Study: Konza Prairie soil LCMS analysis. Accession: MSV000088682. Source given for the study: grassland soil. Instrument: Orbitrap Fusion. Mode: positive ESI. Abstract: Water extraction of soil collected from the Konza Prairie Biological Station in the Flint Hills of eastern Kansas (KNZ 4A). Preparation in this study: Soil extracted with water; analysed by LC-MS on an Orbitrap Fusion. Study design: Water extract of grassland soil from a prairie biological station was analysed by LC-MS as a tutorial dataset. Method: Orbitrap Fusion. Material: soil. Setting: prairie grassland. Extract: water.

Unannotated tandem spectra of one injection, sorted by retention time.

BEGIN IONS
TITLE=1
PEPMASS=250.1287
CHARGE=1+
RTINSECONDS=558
58.965 210
59.960 70
72.992 155
84.971 49
88.016 32
100.030 65
144.037 45
144.973 55
162.005 94
171.908 31
190.023 24
204.028 999
232.115 37
END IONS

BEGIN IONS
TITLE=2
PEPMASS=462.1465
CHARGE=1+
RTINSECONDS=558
72.936 103
91.016 123
148.849 251
166.912 86
223.019 70
224.977 103
324.913 49
340.969 412
342.964 26
358.276 87
358.902 999
360.177 21
361.046 29
361.898 23
368.859 21
370.307 22
429.025 41
END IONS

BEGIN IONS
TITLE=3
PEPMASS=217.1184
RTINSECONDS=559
55.058 33
56.941 68
68.981 35
69.931 295
72.032 54
72.921 31
73.912 395
80.962 46
82.068 23
82.999 83
99.132 43
111.041 90
113.995 35
115.938 999
118.063 39
125.000 34
129.083 57
135.854 41
136.950 28
139.016 43
143.022 39
145.916 20
152.943 58
153.969 53
155.034 161
156.975 33
170.894 62
172.975 22
185.019 20
188.910 119
199.104 35
203.156 24
END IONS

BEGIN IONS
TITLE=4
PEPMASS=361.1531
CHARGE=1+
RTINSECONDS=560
68.923 133
85.055 999
85.919 395
86.908 57
90.883 77
96.958 139
97.933 68
109.016 88
110.071 46
126.952 405
128.026 272
142.135 54
144.981 513
145.996 298
163.194 135
163.878 66
169.975 49
184.972 68
186.923 180
188.022 120
190.121 47
203.050 99
204.838 158
212.969 180
214.814 67
223.914 66
230.141 50
230.947 108
238.037 49
245.189 131
268.707 44
271.194 56
287.075 137
288.899 90
315.070 79
328.127 49
END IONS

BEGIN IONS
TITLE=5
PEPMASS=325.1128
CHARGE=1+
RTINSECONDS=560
84.914 467
86.954 85
96.876 101
102.094 102
111.936 148
115.073 114
144.849 119
156.045 116
157.148 144
158.884 956
163.086 211
171.034 167
176.899 999
187.048 95
188.815 97
192.112 379
203.027 408
204.889 166
212.986 252
216.995 150
219.036 92
225.117 120
229.084 170
230.785 290
232.990 181
243.085 190
244.971 220
246.906 186
257.240 241
260.838 258
267.318 112
275.050 342
276.330 128
278.954 353
282.816 94
296.926 114
END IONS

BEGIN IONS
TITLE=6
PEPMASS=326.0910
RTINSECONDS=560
83.044 49
85.043 53
111.849 28
143.107 29
152.892 33
157.948 71
158.816 59
166.925 89
169.946 210
170.910 29
178.065 65
181.971 92
183.990 487
187.114 206
187.912 372
189.065 52
193.118 27
196.056 111
202.003 126
205.854 153
209.953 218
211.977 72
216.127 31
217.982 58
221.186 27
224.125 45
227.947 999
233.963 95
242.063 177
245.974 197
248.953 53
254.241 31
261.932 32
269.079 38
290.894 62
311.849 25
END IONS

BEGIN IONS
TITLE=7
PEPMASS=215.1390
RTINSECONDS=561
70.033 341
71.913 652
94.968 22
116.003 999
198.101 58
END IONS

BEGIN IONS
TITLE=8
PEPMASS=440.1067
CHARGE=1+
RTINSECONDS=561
68.897 53
80.947 125
84.983 349
91.085 43
97.013 23
98.966 21
109.034 505
127.049 316
144.138 47
144.906 797
162.904 999
180.974 305
198.106 24
227.980 37
267.212 28
284.811 36
290.284 25
325.056 33
351.980 22
380.868 21
END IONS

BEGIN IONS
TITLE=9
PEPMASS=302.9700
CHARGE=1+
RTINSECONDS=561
84.900 230
128.959 287
140.035 188
144.915 140
146.880 505
149.069 180
157.881 232
158.937 235
162.852 118
172.112 235
172.939 341
181.159 279
185.033 129
189.197 211
191.069 285
199.005 616
201.031 214
202.204 309
202.947 422
204.920 420
208.971 206
215.078 115
216.917 999
222.850 150
227.005 351
230.786 370
240.971 370
245.085 478
246.218 134
253.020 201
257.031 246
258.742 228
271.117 301
274.759 167
284.343 156
288.936 328
END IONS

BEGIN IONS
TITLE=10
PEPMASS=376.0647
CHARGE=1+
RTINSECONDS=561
168.909 64
183.837 39
184.883 41
186.054 46
186.925 45
188.017 41
189.014 56
198.931 52
200.097 37
200.919 60
202.972 41
204.907 33
210.016 40
214.992 95
217.170 54
225.164 46
227.140 95
227.923 180
238.122 46
240.115 40
242.154 77
243.082 47
244.825 41
259.941 40
267.930 91
270.035 104
271.932 64
282.968 40
297.846 38
300.066 45
302.899 33
312.005 88
315.940 51
317.047 999
332.022 75
344.228 34
END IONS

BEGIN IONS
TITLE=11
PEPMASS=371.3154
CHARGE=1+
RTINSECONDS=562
56.907 165
71.027 225
72.965 203
79.061 74
90.949 382
100.980 760
110.968 503
128.942 999
146.823 355
154.808 60
190.040 59
215.004 149
216.063 55
220.125 84
225.058 121
230.121 77
232.955 166
243.879 57
245.167 121
259.778 96
262.725 268
265.273 159
267.047 76
267.976 45
281.135 73
281.940 111
284.339 161
284.994 538
286.164 68
293.288 77
298.896 224
299.890 163
303.051 58
306.998 45
325.393 57
342.995 45
END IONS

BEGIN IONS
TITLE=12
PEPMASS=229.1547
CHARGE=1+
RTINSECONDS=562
57.924 32
59.082 31
59.997 88
69.947 955
71.105 21
83.030 33
107.102 39
108.935 24
114.017 45
124.011 129
125.989 42
141.974 999
146.944 26
150.952 21
166.069 30
170.920 27
197.086 41
END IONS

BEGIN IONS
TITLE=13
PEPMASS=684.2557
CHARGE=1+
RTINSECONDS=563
84.966 293
90.906 112
126.971 119
144.915 717
148.961 25
162.180 96
162.935 999
181.101 110
220.865 21
340.991 25
358.856 171
363.325 23
382.058 24
414.387 45
509.600 38
END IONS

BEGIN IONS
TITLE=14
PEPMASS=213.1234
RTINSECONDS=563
69.933 999
81.051 20
93.076 36
94.875 21
102.909 87
107.123 24
110.903 26
115.982 212
120.905 27
155.062 22
181.010 20
END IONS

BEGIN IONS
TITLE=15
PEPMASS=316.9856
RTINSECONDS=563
84.942 150
124.997 78
136.996 61
144.859 84
146.988 99
157.980 104
158.932 171
172.951 149
176.034 129
176.864 136
186.805 154
189.902 85
191.109 126
198.936 111
201.010 158
202.889 451
204.899 301
212.946 298
215.015 131
217.170 118
221.938 97
226.989 260
230.747 339
240.992 673
242.815 107
245.208 286
246.962 88
253.247 74
257.220 120
258.789 999
270.786 501
271.797 156
285.086 187
289.219 360
300.148 79
303.147 85
END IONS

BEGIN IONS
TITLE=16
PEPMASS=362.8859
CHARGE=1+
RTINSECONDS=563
71.987 82
129.000 198
146.835 76
149.025 154
158.963 158
162.997 166
184.057 125
186.933 188
194.815 131
196.822 89
201.121 155
204.976 234
214.968 518
216.851 75
218.800 101
223.006 326
229.009 87
232.821 999
238.200 99
240.828 128
251.151 158
258.894 247
260.803 176
265.032 145
268.973 117
272.952 134
275.100 86
285.122 70
287.051 193
298.937 160
300.790 80
326.958 225
330.862 343
345.000 135
349.227 81
350.058 70
END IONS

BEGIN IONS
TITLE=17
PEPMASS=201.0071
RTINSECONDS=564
58.069 92
67.012 315
69.917 261
70.988 182
78.903 120
81.009 428
81.909 71
84.951 273
87.968 263
95.007 669
98.028 85
106.952 66
108.985 999
112.838 72
115.883 77
118.879 205
120.110 84
121.110 123
123.003 290
124.840 57
125.964 232
127.004 118
129.020 70
131.045 139
137.097 128
141.072 206
142.089 146
143.011 143
144.834 57
146.976 202
150.895 289
155.086 565
158.026 563
168.047 70
173.145 127
174.990 53
END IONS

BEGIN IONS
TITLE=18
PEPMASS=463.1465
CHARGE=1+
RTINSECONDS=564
72.896 101
74.030 48
90.876 261
91.983 54
105.001 46
149.062 142
149.954 29
167.050 91
168.070 34
224.936 104
225.910 77
256.863 43
275.019 61
286.104 42
288.879 55
301.994 53
306.899 39
318.908 52
325.109 31
325.914 31
328.849 33
330.778 59
341.066 189
342.008 506
342.752 60
343.927 141
344.851 51
358.865 405
359.877 999
361.829 59
362.870 98
366.767 30
368.059 37
368.858 31
386.870 86
430.072 64
END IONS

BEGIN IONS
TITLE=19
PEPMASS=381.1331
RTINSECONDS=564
186.800 447
204.926 953
209.890 188
214.925 773
218.782 182
227.092 223
227.993 235
228.957 462
230.961 114
231.931 237
232.805 999
236.801 230
240.944 451
244.942 114
246.220 292
246.913 817
247.850 157
249.002 105
251.105 147
256.951 97
258.978 549
260.992 482
264.903 219
269.935 106
272.886 205
274.790 100
279.051 140
284.954 149
285.797 143
288.906 764
293.933 177
302.813 521
306.960 490
322.286 124
323.067 260
334.872 203
END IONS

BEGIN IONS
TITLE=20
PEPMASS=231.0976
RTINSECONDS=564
59.943 127
69.970 447
71.892 27
82.967 33
83.988 168
84.909 166
86.027 69
87.992 389
98.868 67
99.951 30
101.991 34
116.049 999
125.077 212
126.028 33
128.120 31
130.079 134
142.172 34
142.833 21
144.080 32
149.982 44
152.982 31
153.942 41
160.011 30
166.925 24
168.045 32
170.967 347
172.064 55
184.014 35
184.946 71
189.023 120
195.172 73
196.004 869
196.968 90
204.788 24
213.219 71
214.001 77
END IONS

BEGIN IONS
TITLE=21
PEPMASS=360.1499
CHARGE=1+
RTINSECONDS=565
60.895 53
68.923 75
81.086 37
84.943 999
91.017 70
97.022 173
98.908 52
108.976 221
114.881 46
126.971 615
144.165 81
144.895 530
162.963 228
202.110 36
226.074 28
227.024 44
241.890 21
245.151 34
252.079 30
270.241 23
271.868 32
283.942 33
313.994 33
328.309 24
END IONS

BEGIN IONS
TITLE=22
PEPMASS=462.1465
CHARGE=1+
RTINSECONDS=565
72.990 88
90.966 115
148.950 170
167.040 90
222.996 36
224.914 71
324.954 58
340.960 519
342.875 56
355.029 22
358.938 999
361.768 37
365.269 21
429.102 40
END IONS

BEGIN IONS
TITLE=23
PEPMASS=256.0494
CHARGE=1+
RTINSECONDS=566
82.940 58
98.029 69
100.139 69
110.915 157
111.979 90
114.000 125
114.970 58
121.021 90
121.996 61
122.962 53
129.993 198
140.007 157
143.968 74
151.053 92
158.856 144
162.983 53
165.824 145
175.044 115
181.845 111
183.942 999
187.802 732
190.875 47
193.058 52
195.974 60
196.823 47
197.950 122
199.855 88
201.968 410
205.941 70
210.161 70
216.031 96
221.004 454
225.943 226
227.889 794
238.975 281
246.179 178
END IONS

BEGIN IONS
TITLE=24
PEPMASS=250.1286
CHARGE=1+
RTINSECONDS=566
57.024 109
59.936 56
72.908 127
81.970 57
88.098 33
95.897 38
97.973 113
100.065 77
100.913 44
102.988 231
112.029 37
116.028 37
120.015 43
126.014 47
128.064 241
128.961 67
130.042 121
142.878 50
144.167 40
145.056 71
147.927 387
155.894 38
158.966 76
159.919 32
161.936 64
175.927 37
177.016 62
179.025 30
186.182 62
189.150 58
190.174 172
204.198 999
214.029 93
215.085 32
232.215 74
235.959 58
END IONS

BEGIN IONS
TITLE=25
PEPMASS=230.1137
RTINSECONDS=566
55.015 45
56.943 86
58.982 100
59.934 432
68.915 38
69.973 125
70.941 26
80.891 39
82.922 39
87.059 64
95.020 71
98.923 245
99.881 37
106.929 25
109.024 46
112.876 27
116.021 154
125.004 125
126.921 55
133.164 30
139.023 48
142.947 191
149.149 36
150.051 27
153.037 114
154.918 25
159.073 32
166.100 45
167.098 59
170.206 29
170.867 999
183.925 38
194.975 71
196.088 418
198.176 38
212.170 36
END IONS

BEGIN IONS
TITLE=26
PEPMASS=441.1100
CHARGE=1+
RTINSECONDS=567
81.987 131
84.945 421
90.882 102
108.876 631
110.027 267
126.977 460
128.001 294
144.870 645
145.992 600
163.001 962
163.909 816
181.025 305
181.997 143
198.014 59
214.855 423
218.755 73
232.736 999
238.227 90
242.761 167
250.832 140
260.881 170
273.979 62
274.896 188
281.942 148
283.144 64
288.935 836
294.679 63
318.074 71
320.788 55
335.073 84
336.906 106
344.851 122
352.663 110
362.836 56
370.817 54
372.982 64
END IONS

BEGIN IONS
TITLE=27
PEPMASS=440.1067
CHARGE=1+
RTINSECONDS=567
80.875 111
84.965 407
90.962 44
97.013 42
98.987 24
108.958 425
127.025 294
144.913 790
162.933 999
180.030 54
180.969 296
198.012 29
END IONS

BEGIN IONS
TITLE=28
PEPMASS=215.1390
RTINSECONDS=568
54.904 71
69.915 325
71.905 610
73.964 21
115.993 999
197.992 41
END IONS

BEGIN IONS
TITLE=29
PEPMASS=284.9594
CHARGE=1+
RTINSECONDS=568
80.937 229
82.929 165
84.919 297
95.118 310
98.955 307
107.988 146
108.998 173
111.991 189
123.032 135
137.043 103
140.953 102
144.989 134
146.909 176
154.994 291
161.851 132
163.040 791
171.021 307
172.934 199
176.791 463
183.026 540
185.047 125
189.081 161
191.011 225
197.099 163
201.009 152
202.255 217
203.236 121
205.028 463
206.944 444
208.924 558
212.975 212
215.856 235
220.996 203
224.845 539
226.945 999
234.925 175
END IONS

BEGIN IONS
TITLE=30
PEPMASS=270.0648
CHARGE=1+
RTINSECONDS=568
80.896 27
81.913 50
85.036 68
99.128 25
102.850 44
107.020 30
114.991 25
129.033 65
133.153 28
146.907 62
154.020 124
160.062 38
163.126 34
165.079 34
172.125 54
177.914 32
181.955 68
184.093 266
189.048 156
192.924 24
196.006 44
198.034 247
199.072 90
200.011 21
201.890 999
202.803 32
205.996 35
206.959 32
211.999 138
216.000 92
220.157 187
223.834 75
225.217 37
229.757 42
241.975 368
242.910 45
END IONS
